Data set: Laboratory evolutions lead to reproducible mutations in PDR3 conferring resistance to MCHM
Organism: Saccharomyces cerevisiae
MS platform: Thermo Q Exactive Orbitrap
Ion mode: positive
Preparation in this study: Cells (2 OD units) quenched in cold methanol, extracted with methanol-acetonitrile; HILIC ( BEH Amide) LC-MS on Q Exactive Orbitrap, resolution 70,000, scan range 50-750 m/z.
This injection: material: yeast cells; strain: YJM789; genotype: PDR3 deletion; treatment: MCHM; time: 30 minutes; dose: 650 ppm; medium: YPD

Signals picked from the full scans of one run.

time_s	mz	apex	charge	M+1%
224	102.034	5.8e7	-	-
225	98.513	5.0e6	-	-
227	158.962	3.7e6	1	3
228	61.041	5.7e7	1	0
228	89.507	4.0e6	-	-
230	83.061	1.2e8	-	-
231	139.018	4.8e6	-	-
232	61.040	6.4e7	-	-
232	199.988	7.7e6	1	5
232	98.513	4.5e6	-	-
232	89.507	4.3e6	-	-
232	102.067	4.1e6	-	-
232	171.993	3.5e6	1	4
237	61.041	6.4e7	1	1
237	83.061	1.6e8	1	5
237	60.045	7.4e6	-	-
239	61.040	6.4e7	-	-
242	83.061	1.7e8	-	-
245	61.041	5.6e7	1	0
245	84.064	8.0e6	-	-
245	60.045	8.4e6	1	3
248	101.072	3.1e6	-	-
249	61.040	3.9e7	-	-
250	83.061	1.3e8	-	-
253	61.040	3.6e7	-	-
253	118.087	4.3e6	-	-
253	101.072	3.7e6	-	-
256	61.041	3.7e7	-	-
256	112.087	4.0e6	-	-
257	61.040	3.8e7	-	-
265	144.982	6.3e6	-	-
265	101.072	5.2e6	-	-
265	64.017	7.1e6	-	-
265	112.087	5.2e6	-	-
266	105.043	3.7e6	-	-
268	102.128	5.6e6	-	-
269	74.097	3.0e6	-	-
270	61.040	2.9e7	-	-
271	112.087	5.7e6	-	-
272	61.041	2.4e7	-	-
273	102.128	8.2e6	-	-
277	102.128	1.1e7	-	-
277	101.072	6.0e6	-	-
280	61.040	2.5e7	-	-
280	64.017	8.8e6	-	-
281	144.982	6.8e6	-	-
281	101.072	6.2e6	-	-
283	102.128	1.4e7	-	-
283	74.097	5.7e6	-	-
288	101.072	6.4e6	-	-
288	144.982	6.2e6	-	-
288	112.087	4.6e6	-	-
289	102.128	1.6e7	-	-
289	74.097	6.4e6	-	-
289	61.041	2.0e7	-	-
292	101.072	6.6e6	-	-
293	61.040	2.2e7	-	-
293	144.982	7.8e6	-	-
294	102.128	1.8e7	-	-
